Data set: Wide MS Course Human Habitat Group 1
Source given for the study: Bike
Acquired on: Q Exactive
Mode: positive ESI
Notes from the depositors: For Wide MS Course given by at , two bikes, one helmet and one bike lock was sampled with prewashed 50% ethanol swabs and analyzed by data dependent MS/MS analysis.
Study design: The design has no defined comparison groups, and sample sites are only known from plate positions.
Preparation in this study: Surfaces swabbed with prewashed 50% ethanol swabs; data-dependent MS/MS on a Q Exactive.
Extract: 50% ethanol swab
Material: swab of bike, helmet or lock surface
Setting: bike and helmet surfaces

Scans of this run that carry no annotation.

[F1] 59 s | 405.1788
139.0388 / 7; 167.0700 / 7; 199.0639 / 36; 217.0745 / 61; 218.0778 / 6; 227.0588 / 17;
227.0914 / 6; 235.0851 / 7; 245.0694 / 100; 246.0727 / 13; 263.0796 / 12; 341.1627 / 8;
359.1733 / 10

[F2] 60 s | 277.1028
85.0294 / 6; 85.0657 / 5; 87.0454 / 6; 95.0503 / 5; 95.0871 / 5; 97.0298 / 16;
107.0865 / 7; 111.0819 / 5; 115.0763 / 6; 125.0979 / 16; 140.1091 / 5; 143.1082 / 6;
149.0235 / 32; 158.1194 / 16; 163.0983 / 7; 165.0556 / 6; 171.0855 / 32; 179.1088 / 6;
180.0917 / 5; 195.1044 / 5; 198.0836 / 6; 199.0659 / 6; 207.0550 / 7; 213.0749 / 7;
217.0769 / 7; 245.1015 / 13; 259.1149 / 100; 260.1227 / 9

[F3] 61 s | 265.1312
81.0711 / 7; 85.0297 / 21; 85.0659 / 7; 95.0505 / 18; 97.0299 / 20; 97.0663 / 8;
99.0456 / 20; 105.0714 / 7; 107.0869 / 17; 109.0661 / 15; 118.0478 / 20; 121.0660 / 8;
123.0458 / 16; 123.0816 / 9; 125.0979 / 24; 127.0527 / 8; 143.1086 / 34; 150.0636 / 9;
151.0766 / 8; 162.0813 / 8; 171.0853 / 100; 180.0930 / 59; 181.0503 / 7; 187.0293 / 14;
199.0670 / 19; 205.0407 / 15; 217.0776 / 24; 246.1522 / 8

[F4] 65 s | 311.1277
84.9610 / 15; 114.0915 / 12; 188.0592 / 9; 198.0434 / 14; 216.0541 / 100; 217.0572 / 10;
234.0646 / 23; 283.1328 / 6; 311.1271 / 8

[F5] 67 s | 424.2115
84.9610 / 6; 198.0434 / 17; 216.0542 / 100; 217.0572 / 8; 234.0647 / 24; 283.1321 / 7;
301.1431 / 6; 311.1273 / 60; 312.1310 / 10; 329.1378 / 10

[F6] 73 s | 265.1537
81.0712 / 2; 85.0294 / 1; 87.0447 / 1; 93.0711 / 1; 95.0504 / 1; 95.0868 / 1;
97.0662 / 2; 98.9766 / 1; 99.0455 / 2; 99.0817 / 2; 103.0404 / 1; 107.0867 / 1;
109.0661 / 2; 121.0656 / 1; 123.0447 / 1; 123.0817 / 2; 125.0610 / 1; 135.0817 / 1;
141.0925 / 1; 151.0766 / 1; 161.0980 / 1; 165.0920 / 1; 209.0800 / 1; 209.1188 / 1;
215.0603 / 1; 224.0947 / 1; 249.1509 / 1; 265.1527 / 100

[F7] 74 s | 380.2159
89.0610 / 2; 114.0930 / 1; 133.0874 / 2; 137.0608 / 2; 232.1102 / 2; 283.1801 / 6;
289.0606 / 1; 362.2041 / 15; 363.2165 / 4; 380.2154 / 100

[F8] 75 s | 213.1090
81.0704 / 54; 93.0713 / 56; 95.0496 / 81; 95.0870 / 66; 97.0652 / 70; 99.0444 / 100;
100.0407 / 67; 107.0872 / 55; 109.0663 / 95; 111.0807 / 82; 114.0929 / 65; 121.0665 / 62;
123.0821 / 52; 125.0597 / 98; 125.0979 / 46; 135.0804 / 51; 137.0600 / 75; 149.0597 / 62;
151.0393 / 56; 151.0754 / 85; 153.0553 / 48; 153.0928 / 99; 155.0705 / 56; 167.0725 / 92;
168.1042 / 68; 195.0680 / 55; 195.1040 / 90; 196.0998 / 56

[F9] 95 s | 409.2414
97.0658 / 1; 102.0753 / 1; 114.0924 / 2; 123.0453 / 2; 133.0648 / 1; 139.0406 / 4;
167.0727 / 1; 184.0749 / 3; 199.1122 / 1; 203.0759 / 1; 211.0953 / 1; 243.0567 / 2;
247.0635 / 4; 247.1352 / 2; 251.1378 / 2; 265.1522 / 12; 266.1599 / 2; 266.1878 / 5;
267.1893 / 1; 280.1671 / 2; 281.1505 / 4; 308.1959 / 1; 324.8739 / 1; 350.2047 / 24;
351.2112 / 4; 364.2246 / 2; 380.2205 / 1; 409.2425 / 100

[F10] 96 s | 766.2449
139.0388 / 100; 140.0436 / 9; 159.0777 / 4; 163.0406 / 10; 179.0363 / 11; 245.0459 / 5;
259.0642 / 8; 283.0602 / 24; 284.0679 / 8; 287.0547 / 22; 299.0592 / 9; 301.0698 / 23;
421.0978 / 12; 439.1007 / 17; 591.1589 / 8

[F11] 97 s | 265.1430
93.0703 / 28; 95.0496 / 42; 105.0702 / 43; 109.0650 / 41; 111.0443 / 35; 119.0857 / 58;
121.0649 / 39; 131.0855 / 31; 135.0804 / 94; 145.1011 / 34; 147.0803 / 45; 157.1010 / 30;
159.0804 / 46; 159.1167 / 49; 161.0959 / 57; 165.0909 / 55; 173.0960 / 35; 173.1324 / 31;
175.0752 / 100; 175.1114 / 58; 187.1116 / 61; 193.0857 / 32; 201.1272 / 55; 203.1065 / 68;
211.1117 / 35; 217.1222 / 33; 229.1219 / 37; 247.1325 / 72

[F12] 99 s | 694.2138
123.0456 / 6; 139.0389 / 100; 140.0421 / 8; 151.0389 / 4; 163.0388 / 9; 179.0337 / 9;
245.0441 / 6; 259.0604 / 10; 271.0597 / 6; 283.0598 / 31; 284.0642 / 6; 287.0547 / 22;
299.0545 / 12; 301.0701 / 22; 302.0746 / 4; 421.0913 / 19; 422.0945 / 5; 439.1014 / 17;
440.1070 / 6; 591.1506 / 11; 592.1530 / 5

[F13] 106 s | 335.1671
303.1410 / 100; 304.1443 / 17; 335.1671 / 43

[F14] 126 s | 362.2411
362.2409 / 100

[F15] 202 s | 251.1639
81.0704 / 37; 85.0653 / 100; 93.0703 / 60; 95.0495 / 36; 95.0859 / 41; 99.0444 / 55;
105.0701 / 46; 107.0494 / 70; 107.0858 / 66; 109.0650 / 48; 111.0806 / 33; 113.0599 / 35;
119.0856 / 41; 121.1012 / 30; 123.0805 / 56; 125.0962 / 39; 127.1118 / 33; 133.1012 / 60;
135.0803 / 35; 145.1010 / 30; 147.1166 / 36; 149.0960 / 34; 151.1117 / 34; 157.1010 / 32;
169.1220 / 35; 175.1116 / 52; 233.1534 / 49; 251.1678 / 61

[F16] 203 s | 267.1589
81.0704 / 47; 85.0652 / 42; 93.0703 / 44; 95.0859 / 47; 97.0651 / 38; 99.0444 / 75;
105.0701 / 33; 107.0858 / 50; 109.0650 / 47; 111.0807 / 32; 114.0914 / 34; 119.0857 / 34;
121.1012 / 55; 123.0806 / 51; 125.0960 / 34; 133.1012 / 31; 135.0804 / 37; 145.1011 / 35;
147.1168 / 30; 149.0960 / 34; 167.1063 / 38; 189.1269 / 33; 191.1066 / 42; 203.1427 / 35;
209.1171 / 51; 231.1379 / 46; 249.1481 / 73; 267.1574 / 100

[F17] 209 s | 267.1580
81.0704 / 52; 85.0661 / 63; 93.0703 / 63; 95.0869 / 71; 97.0662 / 61; 99.0444 / 92;
105.0701 / 51; 107.0858 / 78; 109.0663 / 74; 109.1026 / 46; 111.0806 / 58; 119.0857 / 52;
121.1013 / 76; 123.0805 / 62; 133.1012 / 49; 145.1030 / 53; 149.0959 / 56; 151.1115 / 46;
163.1115 / 54; 167.1066 / 46; 181.1247 / 72; 189.1272 / 55; 191.1064 / 57; 209.1168 / 70;
231.1377 / 62; 233.1535 / 44; 249.1522 / 87; 267.1619 / 100

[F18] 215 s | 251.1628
81.0704 / 7; 85.0653 / 16; 93.0703 / 32; 95.0859 / 8; 99.0444 / 10; 99.0807 / 6;
105.0701 / 10; 107.0858 / 10; 109.0650 / 10; 109.1013 / 5; 111.0806 / 6; 113.0599 / 6;
119.0856 / 5; 123.0805 / 19; 125.0961 / 22; 133.1011 / 28; 135.0803 / 7; 145.1010 / 5;
147.1167 / 8; 149.0959 / 6; 151.1116 / 20; 157.1010 / 7; 169.1221 / 13; 175.1115 / 13;
193.1221 / 7; 215.1428 / 6; 233.1530 / 11; 251.1616 / 100

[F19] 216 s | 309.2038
83.0497 / 47; 85.0653 / 43; 93.0703 / 51; 95.0859 / 41; 99.0444 / 100; 99.0807 / 39;
100.1124 / 92; 105.0702 / 45; 107.0494 / 55; 107.0858 / 63; 109.0650 / 59; 109.1013 / 44;
119.0857 / 44; 121.1013 / 58; 123.0805 / 78; 125.0962 / 55; 127.0754 / 47; 127.1118 / 47;
133.0647 / 45; 133.1011 / 38; 137.0596 / 73; 145.1011 / 39; 162.0674 / 49; 163.1115 / 61;
205.1222 / 47; 235.0749 / 45; 291.1996 / 77; 293.2581 / 61

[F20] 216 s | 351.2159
81.0704 / 14; 93.0703 / 16; 95.0495 / 12; 95.0860 / 15; 99.0444 / 26; 101.0601 / 63;
107.0858 / 27; 109.0650 / 16; 109.1014 / 14; 111.0807 / 14; 114.0915 / 17; 119.0857 / 14;
121.1012 / 14; 123.0805 / 17; 125.0962 / 17; 133.1012 / 15; 135.0805 / 12; 137.0961 / 12;
147.1167 / 13; 149.0960 / 17; 165.0909 / 15; 167.1067 / 19; 183.1016 / 21; 209.1200 / 17;
293.1743 / 25; 315.2001 / 12; 333.2046 / 24; 351.2143 / 100

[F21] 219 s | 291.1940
81.0704 / 67; 93.0703 / 75; 95.0495 / 52; 95.0860 / 80; 99.0444 / 84; 105.0701 / 68;
107.0870 / 100; 109.0650 / 76; 109.1015 / 71; 114.0916 / 54; 119.0856 / 68; 121.1012 / 73;
123.0806 / 78; 125.0978 / 59; 127.1117 / 59; 133.1011 / 56; 135.0821 / 70; 137.0977 / 51;
145.1011 / 64; 147.1167 / 73; 149.0960 / 78; 159.1167 / 52; 163.1116 / 61; 171.1165 / 49;
205.1254 / 57; 273.1890 / 64; 275.1683 / 60; 275.2047 / 68

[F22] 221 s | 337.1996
81.0712 / 8; 93.0713 / 10; 95.0496 / 9; 95.0860 / 11; 99.0455 / 10; 99.0809 / 7;
105.0713 / 7; 107.0858 / 16; 109.0651 / 13; 109.1015 / 8; 111.0806 / 7; 114.0928 / 12;
121.1027 / 9; 123.0820 / 11; 125.0962 / 11; 133.1011 / 8; 135.0804 / 8; 137.0961 / 7;
149.0961 / 11; 151.0772 / 8; 153.0908 / 9; 159.1167 / 7; 165.0911 / 6; 167.0701 / 9;
167.1065 / 9; 175.1143 / 6; 319.1946 / 9; 337.1978 / 100

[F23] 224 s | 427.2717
79.0555 / 35; 81.0704 / 64; 83.0496 / 66; 85.0653 / 40; 89.0602 / 71; 93.0703 / 94;
95.0495 / 52; 95.0859 / 49; 97.0651 / 48; 99.0444 / 81; 99.0807 / 46; 105.0701 / 44;
107.0858 / 92; 109.0650 / 100; 109.1013 / 39; 111.0806 / 39; 114.0915 / 80; 119.0857 / 36;
121.1013 / 36; 123.0441 / 46; 123.0805 / 50; 125.0961 / 81; 127.0753 / 56; 133.1011 / 53;
135.0803 / 45; 149.0960 / 39; 153.0907 / 36; 275.1272 / 45

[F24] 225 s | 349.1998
81.0704 / 4; 93.0703 / 5; 95.0859 / 5; 99.0444 / 9; 101.0600 / 4; 107.0858 / 7;
109.0649 / 6; 111.0806 / 4; 114.0915 / 6; 119.0855 / 4; 121.1027 / 4; 123.0805 / 5;
125.0962 / 10; 135.0805 / 4; 147.1168 / 4; 149.0959 / 5; 159.1166 / 4; 167.1088 / 4;
171.1165 / 4; 183.1017 / 5; 189.1300 / 4; 205.1219 / 4; 257.1938 / 8; 285.1844 / 4;
315.2003 / 5; 331.1890 / 6; 333.2054 / 9; 349.1982 / 100

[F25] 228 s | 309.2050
81.0704 / 43; 85.0653 / 39; 93.0703 / 53; 95.0859 / 54; 99.0444 / 80; 99.0808 / 58;
105.0701 / 39; 107.0858 / 72; 109.0650 / 51; 109.1014 / 61; 119.0857 / 42; 121.1013 / 51;
123.0805 / 77; 125.0961 / 79; 127.0754 / 40; 127.1133 / 64; 133.1011 / 39; 135.0805 / 40;
137.0961 / 42; 149.0960 / 44; 151.1116 / 37; 163.1118 / 45; 167.0700 / 39; 205.1221 / 49;
223.1325 / 39; 273.1891 / 49; 291.1947 / 100; 309.2092 / 79

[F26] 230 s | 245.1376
79.0548 / 11; 81.0704 / 16; 83.0861 / 22; 93.0702 / 8; 95.0505 / 6; 95.0858 / 10;
97.1015 / 76; 98.1050 / 7; 104.0708 / 6; 107.0858 / 28; 109.1026 / 10; 119.0859 / 7;
121.1015 / 6; 124.0870 / 36; 125.0961 / 100; 126.0995 / 9; 133.1029 / 6; 135.0806 / 11;
143.1064 / 6; 145.1011 / 7; 153.0910 / 8; 159.1167 / 6; 171.1036 / 15; 189.1118 / 88;
190.1183 / 7; 226.1801 / 16; 227.1306 / 12; 227.1802 / 8

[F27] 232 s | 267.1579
81.0705 / 13; 83.0497 / 7; 85.0654 / 9; 93.0703 / 11; 95.0496 / 9; 95.0859 / 13;
97.0651 / 9; 99.0444 / 14; 99.0808 / 7; 105.0701 / 7; 107.0858 / 14; 109.0652 / 11;
109.1014 / 9; 111.0808 / 9; 121.1013 / 10; 123.0805 / 11; 125.0961 / 8; 133.1012 / 9;
147.1168 / 8; 149.0960 / 9; 163.1117 / 7; 191.1068 / 8; 209.1169 / 16; 231.1376 / 10;
233.1536 / 8; 249.1481 / 15; 249.1848 / 7; 267.1564 / 100

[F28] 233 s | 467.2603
81.0704 / 21; 83.0497 / 23; 85.0653 / 19; 93.0703 / 28; 95.0496 / 24; 95.0859 / 26;
97.0651 / 18; 99.0444 / 100; 107.0858 / 34; 109.0650 / 36; 109.1015 / 19; 114.0916 / 53;
119.0855 / 21; 121.1014 / 22; 123.0440 / 18; 123.0804 / 25; 125.0961 / 31; 133.1013 / 19;
135.0819 / 20; 139.0751 / 19; 149.0959 / 18; 153.0914 / 22; 161.0960 / 22; 165.0902 / 27;
183.1013 / 17; 225.1102 / 22; 251.1250 / 35; 335.1822 / 54

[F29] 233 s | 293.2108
81.0704 / 69; 91.0546 / 63; 93.0703 / 72; 95.0859 / 88; 99.0444 / 77; 99.0807 / 52;
105.0701 / 72; 107.0857 / 100; 109.0650 / 53; 109.1015 / 60; 117.0702 / 44; 119.0856 / 60;
121.1012 / 59; 123.0805 / 79; 125.0961 / 61; 127.0753 / 45; 127.1117 / 60; 133.1012 / 54;
135.0804 / 44; 135.1167 / 47; 137.0959 / 45; 147.1167 / 60; 149.0959 / 59; 151.1116 / 72;
233.1327 / 73; 275.2046 / 73; 277.2204 / 47; 293.2150 / 56

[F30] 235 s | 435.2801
81.0704 / 4; 93.0703 / 6; 95.0496 / 5; 95.0859 / 6; 97.0651 / 5; 99.0444 / 7;
107.0857 / 7; 109.0650 / 7; 109.1014 / 5; 114.0917 / 7; 121.0648 / 5; 121.1013 / 5;
123.0806 / 6; 125.0960 / 7; 133.1011 / 5; 135.0803 / 4; 149.0596 / 6; 149.0957 / 4;
153.0908 / 5; 161.0961 / 5; 165.0907 / 4; 167.0701 / 8; 177.0540 / 5; 181.0491 / 7;
181.0858 / 5; 209.0800 / 7; 377.2296 / 7; 435.2771 / 100

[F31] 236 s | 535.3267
79.0547 / 3; 81.0705 / 4; 93.0704 / 5; 95.0496 / 4; 95.0859 / 4; 97.0652 / 4;
99.0444 / 4; 105.0702 / 3; 107.0859 / 6; 109.0650 / 6; 109.1015 / 3; 114.0918 / 5;
123.0803 / 5; 125.0962 / 9; 133.1010 / 4; 137.0597 / 7; 137.0960 / 4; 149.0962 / 4;
165.0902 / 3; 167.0698 / 3; 227.1261 / 4; 309.1655 / 5; 335.1827 / 4; 379.2083 / 4;
419.2425 / 5; 477.2865 / 5; 517.3200 / 5; 535.3279 / 100

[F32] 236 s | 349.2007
81.0705 / 21; 85.0662 / 19; 93.0703 / 27; 95.0496 / 18; 95.0860 / 30; 97.0652 / 16;
99.0444 / 41; 107.0858 / 31; 109.0663 / 33; 109.1015 / 21; 111.0807 / 19; 119.0857 / 21;
121.1014 / 22; 123.0805 / 27; 125.0961 / 19; 133.1013 / 20; 135.0804 / 23; 145.1010 / 23;
149.0980 / 17; 159.1189 / 16; 165.0909 / 24; 175.1118 / 16; 257.1898 / 21; 285.1842 / 19;
303.1951 / 17; 331.1953 / 25; 333.2107 / 20; 349.2042 / 100

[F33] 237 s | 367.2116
81.0705 / 34; 93.0703 / 49; 95.0495 / 34; 95.0859 / 44; 99.0444 / 70; 105.0703 / 27;
107.0858 / 86; 109.0650 / 39; 109.1014 / 33; 111.0807 / 30; 119.0871 / 33; 121.1013 / 35;
123.0806 / 39; 125.0961 / 39; 133.1011 / 35; 135.0803 / 30; 145.1012 / 28; 149.0960 / 65;
151.1116 / 25; 153.0910 / 25; 155.1086 / 30; 163.1137 / 27; 165.0908 / 26; 167.1065 / 75;
205.1221 / 26; 303.1941 / 26; 349.2005 / 30; 367.2079 / 100

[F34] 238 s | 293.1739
81.0704 / 47; 93.0703 / 48; 95.0859 / 61; 99.0444 / 66; 99.0808 / 78; 105.0701 / 44;
107.0857 / 69; 109.0650 / 42; 109.1013 / 42; 111.0806 / 31; 119.0857 / 42; 121.1012 / 40;
123.0805 / 49; 125.0598 / 37; 125.0963 / 36; 127.1117 / 34; 133.1011 / 47; 135.0804 / 37;
135.1167 / 29; 137.0960 / 33; 145.1011 / 31; 147.1167 / 51; 149.0960 / 38; 159.1167 / 37;
235.1322 / 30; 275.1682 / 36; 275.2044 / 42; 293.1773 / 100

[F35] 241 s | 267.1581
81.0705 / 50; 85.0653 / 46; 93.0703 / 51; 95.0495 / 43; 95.0859 / 53; 97.0652 / 43;
99.0444 / 83; 99.0808 / 36; 105.0702 / 37; 107.0858 / 60; 109.0650 / 53; 109.1015 / 35;
111.0807 / 43; 121.1014 / 51; 123.0805 / 45; 125.0977 / 41; 133.1028 / 35; 145.1011 / 35;
149.0960 / 45; 163.1115 / 33; 167.1089 / 31; 191.1093 / 39; 205.1220 / 40; 209.1201 / 56;
223.1360 / 33; 231.1378 / 70; 249.1482 / 72; 267.1620 / 100

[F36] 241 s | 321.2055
81.0704 / 47; 93.0703 / 39; 95.0495 / 40; 95.0859 / 61; 99.0444 / 33; 99.0807 / 36;
105.0702 / 39; 107.0858 / 82; 109.0651 / 53; 109.1015 / 44; 121.1014 / 37; 123.0804 / 37;
125.0962 / 34; 133.1010 / 36; 135.0804 / 42; 145.1012 / 41; 147.1168 / 38; 149.0961 / 37;
153.0909 / 46; 159.1170 / 36; 161.1325 / 48; 171.1166 / 37; 173.1347 / 35; 189.1272 / 60;
229.1987 / 41; 257.1897 / 100; 275.2002 / 69; 303.2001 / 50

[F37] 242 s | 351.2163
81.0704 / 16; 93.0703 / 18; 95.0859 / 26; 99.0445 / 21; 105.0703 / 12; 107.0858 / 22;
109.0650 / 16; 109.1014 / 16; 119.0857 / 14; 121.1013 / 15; 123.0806 / 19; 125.0961 / 16;
133.1028 / 13; 135.0805 / 15; 145.1010 / 13; 147.1167 / 14; 149.0960 / 14; 151.1119 / 12;
159.1168 / 15; 165.0909 / 12; 215.1826 / 13; 261.1846 / 17; 269.1898 / 15; 271.1693 / 13;
287.1999 / 21; 315.1946 / 14; 333.2054 / 22; 351.2143 / 100

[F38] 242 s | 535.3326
81.0705 / 5; 93.0703 / 6; 95.0497 / 4; 95.0859 / 5; 97.0653 / 4; 99.0443 / 5;
107.0858 / 7; 109.0650 / 5; 109.1014 / 4; 111.0807 / 4; 114.0916 / 5; 121.1014 / 4;
123.0806 / 6; 125.0962 / 10; 133.1012 / 5; 135.0801 / 4; 137.0597 / 7; 149.0961 / 4;
153.0909 / 4; 165.0908 / 4; 173.0822 / 5; 227.1268 / 4; 251.1247 / 4; 335.1824 / 6;
401.2169 / 6; 477.2818 / 5; 517.3218 / 4; 535.3281 / 100

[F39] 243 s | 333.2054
81.0705 / 14; 93.0703 / 14; 95.0860 / 19; 107.0858 / 15; 109.1014 / 16; 119.0856 / 14;
125.0961 / 14; 133.1010 / 16; 137.0597 / 37; 143.0853 / 23; 145.1011 / 14; 159.1165 / 17;
167.0701 / 38; 171.1166 / 33; 173.1324 / 54; 197.1323 / 38; 199.1480 / 87; 200.1513 / 17;
211.1482 / 15; 217.1222 / 15; 241.1947 / 14; 257.1896 / 42; 269.1895 / 100; 270.1930 / 23;
287.1999 / 50; 288.2035 / 15; 315.1946 / 34; 333.2103 / 79

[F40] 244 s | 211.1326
79.0548 / 30; 81.0340 / 92; 81.0704 / 46; 83.0497 / 39; 83.0861 / 54; 85.0653 / 42;
91.0547 / 31; 93.0703 / 37; 95.0495 / 57; 95.0860 / 34; 99.0444 / 70; 105.0338 / 49;
105.0702 / 38; 107.0858 / 37; 109.0650 / 29; 111.0807 / 29; 113.0600 / 26; 119.0857 / 39;
121.1013 / 23; 133.1011 / 57; 135.1168 / 28; 147.1167 / 37; 149.0597 / 81; 153.0909 / 64;
157.1010 / 34; 175.1141 / 47; 193.1222 / 100; 211.1359 / 52

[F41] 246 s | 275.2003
81.0704 / 26; 93.0703 / 21; 95.0859 / 55; 105.0702 / 17; 107.0870 / 26; 109.0651 / 12;
109.1026 / 22; 119.0871 / 19; 121.1013 / 54; 123.0806 / 10; 131.0872 / 10; 133.1011 / 34;
135.0804 / 10; 135.1168 / 21; 145.1010 / 15; 147.1167 / 38; 149.0960 / 11; 157.1032 / 11;
159.1189 / 21; 173.1323 / 33; 179.1066 / 14; 193.1221 / 15; 213.1634 / 12; 229.1947 / 100;
230.1983 / 22; 239.1799 / 10; 257.1896 / 42; 258.1930 / 11

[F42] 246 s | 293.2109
81.0704 / 54; 93.0713 / 56; 95.0495 / 78; 95.0859 / 70; 99.0444 / 52; 99.0819 / 54;
105.0702 / 43; 107.0858 / 73; 109.0663 / 48; 109.1027 / 55; 111.0819 / 32; 119.0871 / 42;
121.1013 / 54; 123.0805 / 50; 125.0962 / 42; 127.1117 / 52; 133.1011 / 42; 135.1185 / 36;
137.0960 / 33; 145.1010 / 37; 147.1186 / 42; 149.0980 / 56; 151.1116 / 100; 155.1086 / 33;
159.1166 / 45; 163.1115 / 42; 209.1169 / 66; 275.2049 / 57

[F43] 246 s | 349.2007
81.0704 / 20; 93.0703 / 22; 95.0859 / 25; 99.0444 / 37; 105.0702 / 30; 107.0858 / 31;
109.0651 / 21; 109.1015 / 24; 119.0857 / 21; 123.0805 / 26; 133.1012 / 22; 135.0804 / 25;
147.1167 / 17; 149.0958 / 17; 151.0753 / 100; 159.1166 / 18; 179.0701 / 25; 197.1325 / 23;
239.1797 / 21; 241.1950 / 30; 243.1743 / 30; 257.1937 / 22; 285.1844 / 66; 286.1876 / 18;
287.2044 / 23; 303.1951 / 31; 331.1900 / 40; 349.1990 / 99

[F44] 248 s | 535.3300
81.0704 / 6; 83.0497 / 5; 93.0703 / 8; 95.0495 / 5; 95.0860 / 7; 97.1014 / 4;
99.0444 / 9; 107.0858 / 11; 109.0650 / 8; 111.0443 / 5; 111.0806 / 5; 119.0856 / 5;
121.1012 / 5; 123.0805 / 6; 125.0961 / 12; 135.0803 / 5; 137.0598 / 7; 137.0961 / 4;
145.1014 / 5; 149.0959 / 7; 153.0907 / 5; 227.1265 / 7; 335.1833 / 7; 393.2253 / 6;
419.2421 / 6; 477.2835 / 8; 517.3171 / 5; 535.3275 / 100

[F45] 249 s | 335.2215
81.0704 / 45; 85.0661 / 27; 93.0703 / 45; 95.0859 / 49; 99.0445 / 31; 105.0701 / 26;
107.0858 / 56; 109.1015 / 26; 114.0916 / 29; 119.0858 / 37; 121.1012 / 36; 123.0807 / 34;
125.0962 / 40; 133.1012 / 30; 135.0804 / 29; 139.1117 / 34; 145.1013 / 30; 149.0960 / 27;
151.1136 / 37; 153.0910 / 49; 159.1166 / 34; 243.1740 / 34; 273.1848 / 40; 289.1840 / 40;
291.1999 / 29; 317.2164 / 28; 319.1906 / 66; 335.2253 / 100

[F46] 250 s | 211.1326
79.0548 / 29; 81.0340 / 98; 81.0704 / 53; 83.0497 / 47; 83.0860 / 61; 85.0653 / 33;
91.0546 / 32; 93.0703 / 44; 94.0665 / 27; 95.0496 / 69; 95.0859 / 39; 99.0444 / 61;
105.0338 / 59; 105.0701 / 39; 107.0858 / 41; 111.0443 / 40; 111.0819 / 30; 119.0857 / 41;
121.1027 / 31; 133.1011 / 54; 135.1168 / 33; 147.1167 / 42; 149.0596 / 87; 153.0908 / 45;
157.1010 / 37; 175.1142 / 41; 193.1222 / 100; 211.1358 / 66

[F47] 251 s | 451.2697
81.0704 / 17; 93.0702 / 18; 95.0496 / 15; 95.0859 / 20; 97.0652 / 15; 99.0444 / 24;
101.0600 / 12; 105.0703 / 12; 107.0857 / 23; 109.0649 / 17; 109.1014 / 14; 111.0809 / 14;
114.0915 / 18; 119.0855 / 15; 121.1012 / 16; 123.0806 / 17; 125.0961 / 24; 133.1011 / 14;
135.0804 / 15; 137.0598 / 21; 145.1010 / 13; 149.0964 / 13; 153.0908 / 14; 163.1111 / 15;
165.0907 / 19; 183.1037 / 12; 227.1270 / 12; 451.2728 / 100

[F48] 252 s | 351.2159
81.0704 / 25; 85.0653 / 14; 93.0703 / 25; 95.0496 / 14; 95.0859 / 28; 99.0444 / 26;
105.0702 / 15; 107.0869 / 27; 109.0650 / 16; 109.1014 / 23; 111.0807 / 16; 119.0870 / 15;
121.1012 / 23; 123.0805 / 17; 125.0961 / 23; 133.1010 / 17; 135.0802 / 14; 145.1010 / 15;
147.1185 / 19; 149.0962 / 17; 153.0911 / 13; 163.1115 / 15; 165.0907 / 13; 167.1068 / 17;
289.1840 / 18; 333.2046 / 19; 335.1899 / 14; 351.2139 / 100

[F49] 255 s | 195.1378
81.0704 / 51; 85.0653 / 28; 89.0601 / 23; 93.0703 / 56; 95.0495 / 22; 95.0860 / 74;
107.0857 / 59; 109.0651 / 25; 109.1015 / 100; 111.0807 / 35; 113.9638 / 21; 119.0858 / 22;
121.1014 / 30; 125.0960 / 26; 133.1011 / 26; 135.0440 / 31; 135.0805 / 21; 135.1167 / 37;
137.0597 / 20; 137.0960 / 31; 139.0752 / 26; 149.0960 / 23; 149.1324 / 49; 151.1116 / 25;
151.1499 / 21; 159.1166 / 22; 167.1430 / 36; 195.1405 / 53

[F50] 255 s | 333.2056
81.0704 / 27; 93.0703 / 23; 95.0859 / 38; 99.0443 / 20; 105.0701 / 22; 107.0858 / 33;
109.0651 / 18; 109.1014 / 29; 114.0915 / 19; 119.0857 / 25; 121.1012 / 27; 123.0806 / 25;
125.0962 / 28; 133.1012 / 26; 135.0805 / 21; 137.0597 / 43; 137.0960 / 18; 145.1011 / 27;
147.1169 / 18; 149.0978 / 21; 159.1167 / 21; 163.1116 / 22; 167.0701 / 50; 199.1480 / 20;
269.1894 / 33; 287.2001 / 48; 315.1999 / 23; 333.2094 / 100

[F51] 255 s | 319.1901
81.0704 / 18; 95.0859 / 33; 99.0808 / 15; 107.0857 / 14; 119.0856 / 12; 127.0754 / 22;
133.1011 / 16; 145.1010 / 16; 147.1167 / 25; 171.1166 / 22; 173.1322 / 11; 189.1269 / 12;
193.1220 / 12; 211.1479 / 13; 217.1221 / 20; 227.1791 / 44; 228.1825 / 11; 245.1900 / 11;
255.1739 / 43; 257.1896 / 48; 273.1846 / 100; 273.2236 / 11; 274.1881 / 27; 275.2042 / 19;
291.1952 / 11; 301.1838 / 13; 303.1939 / 12; 319.1947 / 60
